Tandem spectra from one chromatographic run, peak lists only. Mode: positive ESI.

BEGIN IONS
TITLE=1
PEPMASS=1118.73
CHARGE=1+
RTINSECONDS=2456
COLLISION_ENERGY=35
357.09 100
1031.65 78
980.85 77
1059.59 64
832.48 59
1074.64 55
906.71 50
670.15 39
779.10 34
505.33 30
837.96 24
614.12 22
END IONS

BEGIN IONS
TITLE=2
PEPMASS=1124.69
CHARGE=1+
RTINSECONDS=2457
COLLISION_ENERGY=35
1066.68 100
1065.69 67
1106.64 26
1105.65 16
995.74 6
994.63 6
1096.71 4
1038.67 4
1095.67 3
1037.70 2
END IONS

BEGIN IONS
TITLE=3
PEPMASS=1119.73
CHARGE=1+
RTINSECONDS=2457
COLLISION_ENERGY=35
1091.24 100
615.18 76
1092.28 47
837.54 41
893.64 37
485.07 35
962.89 34
600.35 21
1008.66 20
877.55 20
521.31 19
763.78 15
833.46 14
524.30 10
572.59 7
END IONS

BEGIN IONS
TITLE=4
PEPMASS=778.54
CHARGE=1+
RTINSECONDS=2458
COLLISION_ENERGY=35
500.38 100
518.38 26
595.60 16
357.55 12
666.44 11
760.47 11
345.18 11
441.23 10
480.22 9
347.12 9
700.60 8
742.62 7
590.22 7
280.29 7
662.62 7
313.22 5
497.94 5
435.43 4
474.24 3
593.42 2
END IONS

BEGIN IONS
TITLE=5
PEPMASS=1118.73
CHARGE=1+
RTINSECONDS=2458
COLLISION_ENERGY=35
890.58 100
729.23 79
914.45 77
969.17 67
793.76 57
625.63 39
END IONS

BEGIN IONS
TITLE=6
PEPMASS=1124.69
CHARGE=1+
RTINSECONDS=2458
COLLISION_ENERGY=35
1066.63 100
1065.68 93
1106.61 27
1105.64 21
994.59 7
995.57 7
1038.69 4
1096.67 4
1095.68 3
1037.66 2
863.47 2
END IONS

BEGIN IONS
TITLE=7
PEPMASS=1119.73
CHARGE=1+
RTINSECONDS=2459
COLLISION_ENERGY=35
962.72 100
1091.57 68
1009.85 67
790.79 57
1008.67 52
920.91 50
1092.50 49
499.59 45
949.48 37
837.20 23
458.37 21
722.65 20
819.13 15
506.11 13
891.22 13
END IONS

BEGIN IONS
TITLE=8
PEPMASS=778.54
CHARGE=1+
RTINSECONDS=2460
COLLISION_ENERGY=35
500.37 100
518.42 60
495.15 27
580.48 26
700.37 22
598.86 16
666.32 14
760.55 14
692.47 8
504.51 8
350.36 8
698.84 8
445.34 7
713.26 7
364.38 6
267.00 6
269.23 5
568.19 5
312.50 5
712.39 4
665.53 3
281.18 3
END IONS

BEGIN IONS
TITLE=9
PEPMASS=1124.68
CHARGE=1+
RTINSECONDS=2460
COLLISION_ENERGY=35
1066.66 100
1065.66 95
1106.66 26
1105.69 22
995.71 7
994.62 7
1096.74 4
1038.69 3
1095.60 3
1037.62 2
863.62 2
1062.74 2
898.56 2
END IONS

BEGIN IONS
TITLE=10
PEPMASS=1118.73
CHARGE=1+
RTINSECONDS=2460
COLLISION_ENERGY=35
916.77 100
831.87 76
1054.50 74
524.14 66
474.53 42
1028.33 40
649.35 25
END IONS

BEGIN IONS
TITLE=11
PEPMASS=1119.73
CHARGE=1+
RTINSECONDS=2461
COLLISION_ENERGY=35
1008.68 100
1006.68 83
764.64 78
837.73 67
962.45 66
1101.81 62
1091.69 60
853.30 54
620.36 40
525.38 37
1009.41 33
421.95 25
1033.48 19
890.32 16
633.11 15
END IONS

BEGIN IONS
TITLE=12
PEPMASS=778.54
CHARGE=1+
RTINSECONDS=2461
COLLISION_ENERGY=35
500.34 100
518.33 59
665.56 38
657.14 21
593.39 21
551.19 20
331.29 18
690.09 14
648.78 14
728.42 11
475.30 11
760.57 11
431.42 11
342.14 10
742.81 10
439.23 9
510.42 7
535.11 7
534.50 6
619.74 5
281.47 4
595.63 4
END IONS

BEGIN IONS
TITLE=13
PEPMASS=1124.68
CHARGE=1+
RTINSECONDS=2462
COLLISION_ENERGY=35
1066.67 100
1065.67 84
1106.68 26
1105.70 19
994.65 8
995.61 7
1038.67 5
1096.60 4
1095.65 3
1037.69 3
END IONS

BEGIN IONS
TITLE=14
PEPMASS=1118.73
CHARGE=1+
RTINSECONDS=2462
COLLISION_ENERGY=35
1007.13 100
829.60 91
583.48 49
622.29 43
524.62 32
722.63 26
794.59 26
654.49 24
763.13 19
947.01 19
839.82 15
910.71 13
800.85 11
END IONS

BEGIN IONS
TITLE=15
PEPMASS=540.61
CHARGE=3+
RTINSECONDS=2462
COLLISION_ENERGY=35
727.93 100
736.24 99
497.18 60
524.17 57
466.84 56
402.24 54
396.23 46
327.27 45
423.24 41
212.25 38
808.44 37
356.61 37
299.59 36
484.26 33
454.16 31
512.19 29
416.45 28
523.45 27
241.44 27
441.37 26
239.01 26
609.78 24
END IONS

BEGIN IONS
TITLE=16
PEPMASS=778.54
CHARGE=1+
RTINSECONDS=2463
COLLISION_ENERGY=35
500.35 100
666.31 76
665.21 47
694.59 40
518.45 28
737.11 27
760.58 25
595.17 23
651.43 22
577.83 21
266.76 19
419.63 18
313.80 14
326.88 14
744.66 12
428.91 10
699.56 9
637.50 8
391.28 8
270.24 7
441.41 4
537.71 4
END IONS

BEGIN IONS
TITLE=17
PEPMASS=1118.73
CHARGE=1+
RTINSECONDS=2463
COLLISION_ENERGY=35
1091.48 100
750.46 98
908.49 56
993.62 33
771.65 33
909.77 21
END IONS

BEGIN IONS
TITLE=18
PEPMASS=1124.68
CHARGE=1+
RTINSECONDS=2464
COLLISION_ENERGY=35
1065.65 100
1066.63 97
1106.65 26
1105.69 22
995.63 7
994.64 7
1038.61 4
1095.69 4
1096.61 4
1037.63 3
863.54 3
END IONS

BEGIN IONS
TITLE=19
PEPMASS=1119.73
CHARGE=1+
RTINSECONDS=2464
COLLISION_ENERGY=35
1092.01 100
1008.69 82
777.36 75
804.05 45
1092.67 42
1101.83 34
872.60 28
1073.81 24
1026.88 21
962.59 14
877.60 12
1075.82 11
END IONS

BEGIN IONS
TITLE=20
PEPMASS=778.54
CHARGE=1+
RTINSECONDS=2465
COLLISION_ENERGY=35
500.33 100
518.53 84
666.84 54
666.18 50
680.35 48
497.95 47
281.02 43
505.09 40
290.18 36
541.44 34
497.27 23
556.12 22
443.26 20
693.04 19
759.43 17
593.43 13
467.33 11
648.34 10
601.62 9
582.21 8
646.40 8
257.48 7
END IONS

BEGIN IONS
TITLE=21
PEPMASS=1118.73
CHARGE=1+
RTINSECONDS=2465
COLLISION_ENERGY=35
1049.95 100
649.57 84
559.24 48
509.61 46
761.32 35
1060.06 26
END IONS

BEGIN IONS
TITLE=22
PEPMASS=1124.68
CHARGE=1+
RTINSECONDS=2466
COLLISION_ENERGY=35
1066.63 100
1065.62 82
1106.65 24
1105.68 20
995.59 6
994.58 6
1096.61 4
1038.72 4
1095.60 3
1037.68 2
863.49 2
864.57 2
END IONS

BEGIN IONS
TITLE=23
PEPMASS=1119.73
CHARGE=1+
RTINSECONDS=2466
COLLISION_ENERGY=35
829.94 100
736.51 63
1091.81 51
775.42 50
648.33 50
1008.75 48
1101.99 43
1092.75 27
777.41 20
906.78 19
877.63 14
928.68 8
962.50 8
END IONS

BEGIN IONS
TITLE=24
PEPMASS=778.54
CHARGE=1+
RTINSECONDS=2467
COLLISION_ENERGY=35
500.50 100
518.38 65
742.54 56
760.31 39
680.60 35
709.66 28
485.69 27
666.38 24
758.94 23
267.30 19
595.43 18
482.18 16
228.08 16
352.55 16
616.68 12
593.07 11
636.57 10
647.56 9
598.87 6
373.11 6
299.25 5
502.52 5
END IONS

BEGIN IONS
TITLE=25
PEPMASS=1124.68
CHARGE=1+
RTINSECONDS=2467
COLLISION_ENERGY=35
1065.70 100
1066.67 89
1105.66 23
1106.65 21
994.65 8
995.62 6
1038.68 4
1096.64 4
1037.64 3
1095.61 3
863.54 3
898.62 2
END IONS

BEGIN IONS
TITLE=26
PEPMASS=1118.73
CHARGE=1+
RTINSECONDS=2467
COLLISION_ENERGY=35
1091.81 100
1005.28 41
877.65 27
1090.02 27
431.73 22
1075.89 20
1074.72 17
610.28 14
876.70 11
985.75 11
1020.81 10
993.92 7
END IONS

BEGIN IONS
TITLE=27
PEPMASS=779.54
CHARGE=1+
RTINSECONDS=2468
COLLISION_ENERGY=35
500.37 100
667.36 67
518.53 50
649.91 37
617.45 33
501.31 33
637.41 28
455.16 26
499.71 24
505.04 20
597.23 19
468.96 18
505.74 17
743.08 16
542.05 15
652.34 14
345.16 13
529.52 13
471.45 13
761.27 12
522.49 11
618.60 10
END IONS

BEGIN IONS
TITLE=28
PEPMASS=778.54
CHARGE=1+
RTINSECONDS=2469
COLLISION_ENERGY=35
500.30 100
518.39 43
549.45 40
542.40 16
496.83 11
455.35 9
340.88 8
664.05 7
251.20 7
760.44 6
680.39 6
527.73 5
517.46 5
422.13 5
586.67 5
720.29 5
543.27 5
646.20 4
742.43 4
750.67 3
552.37 3
END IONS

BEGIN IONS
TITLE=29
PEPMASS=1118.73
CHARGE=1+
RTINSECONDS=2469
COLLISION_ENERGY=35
956.64 100
722.62 96
870.03 92
1100.70 90
1046.21 73
613.47 69
524.45 68
974.48 66
665.67 57
735.77 56
1008.82 23
END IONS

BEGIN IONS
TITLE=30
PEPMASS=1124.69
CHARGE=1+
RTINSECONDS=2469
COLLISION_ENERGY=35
1066.67 100
1065.67 82
1106.65 26
1105.67 19
994.62 7
995.63 6
1038.75 4
1096.67 4
1095.62 3
863.49 3
1037.68 2
898.63 2
END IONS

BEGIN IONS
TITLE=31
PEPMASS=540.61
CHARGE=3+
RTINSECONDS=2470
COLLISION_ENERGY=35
522.29 100
504.93 67
523.37 35
462.23 31
680.41 31
735.43 28
287.32 22
484.37 21
418.31 18
345.21 11
317.05 11
513.72 10
485.14 9
194.54 9
508.32 8
354.53 8
496.35 7
472.02 6
179.33 4
END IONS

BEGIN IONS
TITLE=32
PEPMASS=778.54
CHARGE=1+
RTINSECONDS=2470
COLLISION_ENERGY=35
500.44 100
518.28 86
469.57 38
700.20 29
751.41 25
666.52 24
647.35 24
259.17 18
760.83 18
347.36 15
642.67 15
382.49 15
357.23 14
486.23 13
595.58 13
416.14 12
606.76 12
444.06 11
677.27 11
742.05 9
665.55 8
441.23 7
END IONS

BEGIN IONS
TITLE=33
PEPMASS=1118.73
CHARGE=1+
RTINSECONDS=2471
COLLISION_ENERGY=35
892.53 100
1034.83 75
458.51 67
1089.53 54
817.54 52
1100.46 49
524.21 34
637.34 15
END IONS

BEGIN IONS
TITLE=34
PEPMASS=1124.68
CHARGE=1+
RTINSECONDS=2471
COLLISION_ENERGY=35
1065.69 100
1066.66 88
1105.67 23
1106.67 22
994.65 6
995.73 6
1038.62 3
1095.62 3
1096.72 3
1037.64 3
898.57 2
END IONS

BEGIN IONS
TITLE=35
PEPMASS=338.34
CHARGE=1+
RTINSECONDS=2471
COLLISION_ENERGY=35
321.27 100
303.34 72
268.31 7
226.22 7
240.36 6
282.28 6
254.32 6
212.26 5
149.25 5
177.24 5
163.28 5
205.30 4
135.24 4
109.07 3
191.29 3
198.24 3
111.20 3
125.25 3
170.26 3
184.21 3
121.23 3
128.23 3
END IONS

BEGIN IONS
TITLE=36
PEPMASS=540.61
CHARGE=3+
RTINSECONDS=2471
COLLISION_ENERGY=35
626.24 100
497.24 51
523.40 50
208.42 41
504.76 38
282.15 36
305.15 33
210.98 33
425.21 30
522.70 26
363.89 26
457.96 22
327.29 19
256.95 19
314.38 19
440.24 16
524.92 13
284.32 13
477.63 13
474.88 11
396.22 10
430.79 9
END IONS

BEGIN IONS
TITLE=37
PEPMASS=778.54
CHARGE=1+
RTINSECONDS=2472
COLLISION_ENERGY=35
518.42 100
500.38 82
665.56 36
653.87 23
663.39 12
748.27 10
505.09 10
326.12 9
759.04 9
596.35 9
444.35 9
257.47 9
612.33 7
700.79 6
349.06 6
417.19 4
609.73 4
END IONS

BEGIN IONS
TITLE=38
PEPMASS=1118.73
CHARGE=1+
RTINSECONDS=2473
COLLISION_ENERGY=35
874.42 100
962.48 61
501.57 41
612.64 37
502.71 27
643.64 17
581.43 14
1074.24 13
1091.64 7
END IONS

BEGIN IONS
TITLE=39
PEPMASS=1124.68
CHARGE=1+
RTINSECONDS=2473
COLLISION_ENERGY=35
1066.61 100
1065.63 76
1106.65 26
1105.64 19
995.55 8
994.58 5
1096.68 5
1038.65 4
1037.60 3
1095.63 3
863.48 2
864.62 2
END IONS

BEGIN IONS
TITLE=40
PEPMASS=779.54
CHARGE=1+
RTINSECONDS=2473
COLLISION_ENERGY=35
500.43 100
667.44 45
518.36 43
760.75 19
519.49 18
554.32 16
501.21 15
365.16 8
507.23 8
722.96 8
541.26 7
387.22 7
443.48 6
537.91 6
665.50 6
681.72 5
666.49 5
761.64 4
684.64 4
762.52 4
346.73 4
747.65 4
END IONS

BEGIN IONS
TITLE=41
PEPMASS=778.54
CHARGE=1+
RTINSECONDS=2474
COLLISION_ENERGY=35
500.47 100
518.40 64
558.89 29
680.45 19
666.41 18
595.11 13
504.02 12
742.36 11
728.46 11
722.16 10
541.23 9
521.22 9
337.31 8
539.90 6
509.92 6
648.37 4
760.66 4
560.33 3
700.45 3
313.22 3
390.46 3
275.40 2
END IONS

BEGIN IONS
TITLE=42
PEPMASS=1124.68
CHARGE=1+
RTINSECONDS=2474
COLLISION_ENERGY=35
1065.70 100
1066.65 94
1105.66 24
1106.66 23
995.59 7
994.62 6
1037.74 4
1095.63 3
1038.65 3
1096.74 3
863.38 2
898.50 2
END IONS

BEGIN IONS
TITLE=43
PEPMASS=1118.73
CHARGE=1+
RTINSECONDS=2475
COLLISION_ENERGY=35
648.56 100
1091.87 97
956.50 87
1091.10 72
1005.36 66
1078.30 66
667.29 55
1074.61 39
586.49 30
730.67 27
934.32 19
END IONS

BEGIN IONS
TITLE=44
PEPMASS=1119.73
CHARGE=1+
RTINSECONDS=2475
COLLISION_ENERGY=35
683.19 100
834.59 83
944.38 81
812.42 77
880.52 63
1075.61 61
759.61 58
523.27 57
863.86 56
948.88 43
932.68 37
1091.63 34
527.97 34
895.59 33
918.89 30
1008.72 28
1074.92 28
423.41 18
473.08 17
745.48 14
END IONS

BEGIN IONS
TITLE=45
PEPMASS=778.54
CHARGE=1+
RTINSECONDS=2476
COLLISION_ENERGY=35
500.32 100
595.36 26
518.17 24
759.96 22
532.29 17
666.59 13
760.63 9
299.36 9
592.40 9
373.47 8
728.73 7
700.27 6
441.98 6
735.64 5
333.11 5
536.37 5
350.50 4
502.58 4
505.17 4
761.96 3
519.89 3
621.34 3
END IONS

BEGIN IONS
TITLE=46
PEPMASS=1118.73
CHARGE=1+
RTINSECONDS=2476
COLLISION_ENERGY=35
1100.21 100
1092.13 25
955.87 22
1101.02 20
843.11 18
1008.11 14
776.37 13
1082.48 13
1091.46 12
END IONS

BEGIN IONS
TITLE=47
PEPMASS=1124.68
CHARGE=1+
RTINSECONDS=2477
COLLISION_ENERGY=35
1065.66 100
1066.64 87
1105.72 24
1106.69 22
994.58 8
995.62 5
1095.64 4
1037.58 3
1096.64 3
1038.63 3
863.54 3
END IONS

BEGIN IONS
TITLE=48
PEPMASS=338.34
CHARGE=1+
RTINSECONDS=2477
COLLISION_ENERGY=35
321.25 100
303.33 75
240.19 7
226.24 7
191.20 6
198.31 6
268.30 6
254.29 6
212.29 6
149.17 6
163.16 5
177.16 5
135.23 5
282.27 5
109.15 4
184.13 4
156.16 3
170.19 3
233.26 3
125.14 3
205.23 3
111.07 3
END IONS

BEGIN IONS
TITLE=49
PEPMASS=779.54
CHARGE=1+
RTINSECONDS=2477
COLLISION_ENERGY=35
500.39 100
518.33 46
667.48 31
761.35 20
501.51 16
743.67 15
498.60 13
681.43 10
715.54 10
442.30 9
335.24 8
497.19 8
502.95 8
604.47 7
732.89 7
595.47 7
519.32 6
596.50 6
281.24 6
717.88 6
701.47 5
276.92 5
END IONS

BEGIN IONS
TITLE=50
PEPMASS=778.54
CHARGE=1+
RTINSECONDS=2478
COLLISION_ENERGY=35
500.33 100
518.20 31
700.45 17
615.68 15
595.23 12
507.35 10
296.69 10
536.47 10
665.44 9
727.36 9
496.42 9
667.99 8
404.10 7
441.45 6
666.05 6
760.69 6
693.27 6
437.99 6
299.49 5
609.12 5
373.04 4
505.07 4
END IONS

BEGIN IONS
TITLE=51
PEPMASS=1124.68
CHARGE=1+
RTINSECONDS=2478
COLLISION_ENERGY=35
1066.59 100
1065.63 63
1106.65 22
1105.74 16
994.65 6
995.66 6
1038.68 4
1096.69 4
1037.75 2
1095.60 2
863.44 2
864.50 2
END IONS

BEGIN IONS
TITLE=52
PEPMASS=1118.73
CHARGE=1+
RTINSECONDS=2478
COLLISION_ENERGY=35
608.33 100
1090.65 91
1091.83 90
517.35 66
722.29 49
524.45 34
861.17 20
658.27 19
836.61 18
1008.90 14
666.49 13
END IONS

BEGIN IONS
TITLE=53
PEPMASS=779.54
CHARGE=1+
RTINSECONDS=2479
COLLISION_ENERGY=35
518.34 100
500.45 63
667.36 60
761.48 33
681.60 29
501.45 21
339.42 20
532.12 16
684.68 14
708.85 13
387.37 12
317.26 11
596.32 10
331.49 10
519.49 10
505.85 9
484.93 9
551.37 8
329.10 7
695.42 7
594.93 6
377.19 6
END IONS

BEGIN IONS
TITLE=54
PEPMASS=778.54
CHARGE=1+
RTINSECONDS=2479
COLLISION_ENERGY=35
500.36 100
518.43 67
760.42 52
680.60 29
319.60 28
666.24 26
554.38 25
699.67 22
467.38 15
595.41 12
357.22 11
647.01 10
249.34 9
375.40 8
341.86 8
404.17 6
433.18 3
446.34 3
665.49 3
END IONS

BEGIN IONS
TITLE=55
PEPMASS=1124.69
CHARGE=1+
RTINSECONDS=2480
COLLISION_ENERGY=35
1065.71 100
1066.71 79
1105.67 22
1106.67 21
994.57 8
995.65 5
1095.65 4
1096.78 3
1037.70 3
1038.71 3
END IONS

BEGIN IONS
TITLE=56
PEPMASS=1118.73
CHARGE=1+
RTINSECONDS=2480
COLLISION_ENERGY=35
767.64 100
1100.47 100
524.22 89
928.76 79
836.38 69
819.30 38
1008.61 12
END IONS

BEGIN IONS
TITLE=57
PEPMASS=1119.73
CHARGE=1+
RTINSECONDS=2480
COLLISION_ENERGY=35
1091.80 100
1076.75 93
1008.34 69
963.90 67
795.25 54
764.34 40
499.18 37
817.40 36
768.42 36
820.74 34
859.35 28
777.57 22
843.24 21
555.18 18
851.46 17
1032.08 14
497.19 13
763.40 13
END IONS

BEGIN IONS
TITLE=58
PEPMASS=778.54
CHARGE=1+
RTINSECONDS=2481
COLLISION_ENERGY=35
518.37 100
760.35 62
595.46 57
500.45 55
588.66 54
666.64 30
680.37 26
733.19 20
723.48 19
614.58 17
535.88 15
339.04 15
593.64 14
370.07 13
679.10 9
598.50 9
501.53 9
356.19 8
497.73 7
503.48 6
665.38 5
282.32 4
END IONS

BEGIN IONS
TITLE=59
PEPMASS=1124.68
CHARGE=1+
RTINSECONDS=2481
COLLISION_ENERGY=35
1065.65 100
1066.64 95
1106.75 25
1105.69 24
995.59 7
994.59 7
1038.65 5
1096.70 4
1095.71 3
863.40 3
1037.58 3
END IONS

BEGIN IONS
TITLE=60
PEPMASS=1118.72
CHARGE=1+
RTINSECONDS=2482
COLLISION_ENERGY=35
948.36 100
955.16 67
962.77 39
1089.51 39
1034.72 38
1100.87 33
946.47 26
769.64 23
914.49 21
992.63 19
506.29 18
1100.20 15
633.56 11
486.07 9
END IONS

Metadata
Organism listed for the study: Brassica oleracea var. capitata
Acquired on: LTQ-FT (Thermo Fisher Scientific)
Sample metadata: cultivar: YR Seisyun; tissue: leaf; organism: Brassica oleracea var. capitata; treatment: 6t compost
Study: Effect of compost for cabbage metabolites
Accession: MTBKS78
